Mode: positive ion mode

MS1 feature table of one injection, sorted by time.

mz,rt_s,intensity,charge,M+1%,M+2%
468.280,643,2.6e1,-,-,-
111.523,643,2.3e1,-,-,-
184.985,643,1.9e1,-,-,-
115.970,644,1.9e1,-,-,-
141.000,644,1.4e1,-,-,-
158.004,646,2.6e1,-,-,-
130.970,646,2.8e1,-,-,-
143.958,647,1.8e1,-,-,-
450.194,647,1.4e1,-,-,-
128.955,648,3.1e1,-,-,-
412.196,648,2.3e1,-,-,-
184.981,648,1.8e1,-,-,-
275.190,648,1.9e1,-,-,-
540.264,649,3.2e1,-,-,-
452.218,649,3.3e1,-,-,-
775.366,649,2.3e1,-,-,-
492.239,650,5.7e1,-,-,-
595.246,652,3.1e1,-,-,-
139.990,653,3.1e1,-,-,-
110.025,653,2.9e1,-,-,-
115.968,653,2.0e1,-,-,-
348.131,653,2.0e1,-,-,-
279.207,653,1.8e1,-,-,-
595.257,654,2.9e1,-,-,-
182.982,655,2.4e1,-,-,-
521.241,656,4.1e1,-,-,-
143.962,656,2.0e1,-,-,-
331.123,657,1.6e1,-,-,-
130.014,657,1.3e1,-,-,-
317.199,658,1.7e1,-,-,-
186.959,660,3.5e1,-,-,-
494.284,661,1.9e1,-,-,-
113.970,661,4.6e1,-,-,-
505.230,662,6.2e1,-,-,-
775.365,662,3.8e1,-,-,-
259.201,662,2.0e1,-,-,-
112.520,662,1.3e1,-,-,-
487.213,662,4.4e1,-,-,-
110.021,662,2.1e1,-,-,-
184.984,663,2.3e1,-,-,-
527.205,663,5.9e1,-,-,-
139.990,663,3.3e1,-,-,-
596.261,663,1.4e1,-,-,-
487.222,664,4.6e1,1,33,-
334.230,664,5.4e1,-,-,-
577.237,665,7.7e1,1,30,-
141.964,665,4.4e1,-,-,-
351.135,665,2.5e1,-,-,-
617.223,665,2.0e1,-,-,-
317.205,665,1.7e1,-,-,-
143.961,665,1.7e1,-,-,-
128.953,666,2.7e1,-,-,-
130.972,667,2.9e1,-,-,-
469.207,667,2.1e1,-,-,-
494.290,668,3.4e1,-,-,-
186.963,668,2.8e1,-,-,-
291.184,669,3.3e1,-,-,-
130.010,669,1.5e1,-,-,-
701.315,669,1.5e1,-,-,-
112.522,669,1.4e1,-,-,-
112.020,670,7.6e1,-,-,-
115.966,671,2.5e1,-,-,-
158.004,671,3.1e1,-,-,-
412.184,671,2.0e1,-,-,-
143.966,671,1.9e1,-,-,-
291.190,672,2.8e1,-,-,-
143.960,672,2.1e1,-,-,-
596.271,672,2.1e1,-,-,-
601.221,672,3.9e1,-,-,-
632.154,672,2.9e1,-,-,-
527.201,673,5.2e1,-,-,-
240.091,673,1.5e1,-,-,-
334.234,674,6.3e1,-,-,-
635.157,674,4.5e1,-,-,-
506.236,674,2.2e1,-,-,-
637.144,674,1.8e1,-,-,-
497.274,675,4.8e1,1,30,-
184.987,675,2.4e1,-,-,-
452.219,675,2.9e1,-,-,-
497.281,676,4.7e1,1,30,-
186.968,676,3.4e1,-,-,-
532.325,676,3.2e1,-,-,-
139.991,677,3.6e1,-,-,-
542.280,677,2.7e1,-,-,-
158.009,677,1.8e1,-,-,-
775.379,677,2.8e1,-,-,-
115.970,677,2.5e1,-,-,-
291.186,678,3.9e1,-,-,-
113.017,678,1.4e1,-,-,-
354.259,679,3.5e1,-,-,-
110.023,679,3.0e1,-,-,-
337.262,679,5.8e1,-,-,-
113.966,679,3.3e1,-,-,-
702.315,679,2.0e1,-,-,-
130.967,680,2.0e1,-,-,-
558.132,681,4.3e1,-,-,-
482.290,681,2.8e1,-,-,-
563.137,681,2.3e1,-,-,-
158.003,681,2.0e1,-,-,-
263.227,681,2.0e1,-,-,-
259.200,682,6.0e1,-,-,-
229.042,682,3.4e1,-,-,-
115.971,682,1.9e1,-,-,-
460.253,682,5.5e1,-,-,-
983.471,682,4.9e1,-,-,-
128.952,682,2.5e1,-,-,-
1004.428,682,1.5e1,-,-,-
560.147,683,2.8e1,-,-,-
534.172,683,1.7e1,-,-,-
1067.375,683,1.6e1,-,-,-
470.212,683,5.7e1,-,-,-
637.152,683,2.0e1,-,-,-
596.272,683,2.0e1,-,-,-
507.241,684,5.3e1,-,-,-
529.217,684,5.3e1,-,-,-
984.477,684,4.5e1,-,-,-
636.180,684,1.6e1,-,-,-
229.046,685,3.1e1,-,-,-
288.624,685,2.3e1,-,-,-
392.173,685,2.0e1,-,-,-
541.727,685,1.6e1,-,-,-
997.534,685,3.4e1,-,-,-
775.378,685,2.5e1,-,-,-
1026.515,685,2.5e1,-,-,-
392.160,685,2.1e1,-,-,-
540.717,685,1.9e1,-,-,-
1024.502,686,5.6e1,-,-,-
287.617,686,2.6e1,-,-,-
1031.410,686,1.4e1,-,-,-
635.160,686,4.4e1,-,-,-
1011.442,686,2.9e1,-,-,-
632.147,686,2.6e1,-,-,-
413.188,686,2.6e1,-,-,-
635.152,687,5.6e1,-,-,-
1040.587,687,1.8e1,-,-,-
543.285,687,4.4e1,-,-,-
128.958,687,1.9e1,-,-,-
601.221,688,3.5e1,-,-,-
1025.515,688,2.9e1,-,-,-
596.259,688,2.9e1,-,-,-
100.514,688,2.7e1,-,-,-
580.245,689,6.1e1,-,-,-
528.214,689,3.7e1,-,-,-
506.218,689,2.5e1,-,-,-
530.226,689,1.5e1,-,-,-
141.961,689,2.4e1,-,-,-
497.283,690,7.7e1,-,-,-
543.265,690,5.3e1,-,-,-
263.230,690,2.4e1,-,-,-
526.240,690,1.4e1,-,-,-
533.320,690,4.6e1,-,-,-
993.533,690,4.6e1,-,-,-
571.196,690,3.7e1,-,-,-
355.264,690,3.6e1,-,-,-
482.291,690,2.5e1,-,-,-
522.908,690,1.6e1,-,-,-
336.246,691,6.1e1,-,-,-
539.264,691,6.0e1,-,-,-
545.743,691,2.8e1,-,-,-
1010.435,691,2.7e1,-,-,-
155.011,691,2.2e1,-,-,-
288.621,691,1.9e1,-,-,-
286.109,691,1.8e1,-,-,-
547.328,691,4.1e1,-,-,-
524.731,691,2.8e1,-,-,-
562.143,691,1.9e1,-,-,-
1053.519,692,5.7e1,-,-,-
243.203,692,3.6e1,-,-,-
1073.400,692,2.3e1,-,-,-
1072.348,692,1.4e1,-,-,-
1075.408,692,3.3e1,-,-,-
413.179,692,2.5e1,-,-,-
186.956,692,2.2e1,-,-,-
546.751,692,1.9e1,-,-,-
211.036,692,1.5e1,-,-,-
247.052,692,1.5e1,-,-,-
1057.541,693,5.0e1,-,-,-
511.222,693,5.0e1,-,-,-
635.160,693,3.8e1,-,-,-
1025.501,693,3.5e1,-,-,-
241.186,693,2.3e1,-,-,-
1078.429,693,2.1e1,-,-,-
467.091,693,2.0e1,-,-,-
334.229,693,7.1e1,-,-,-
1009.415,693,5.9e1,1,43,64
500.244,693,3.4e1,-,-,-
559.140,693,3.3e1,-,-,-
229.045,693,3.3e1,-,-,-
1063.370,693,1.9e1,-,-,-
539.709,694,1.8e1,-,-,-
1012.445,694,1.5e1,-,-,-
539.253,694,6.7e1,-,-,-
528.210,694,5.1e1,-,-,-
993.522,694,4.5e1,-,-,-
508.250,694,1.6e1,-,-,-
562.234,694,1.5e1,-,-,-
337.260,695,7.5e1,1,33,-
489.223,695,5.6e1,-,-,-
597.259,695,4.3e1,-,-,-
955.488,695,2.6e1,-,-,-
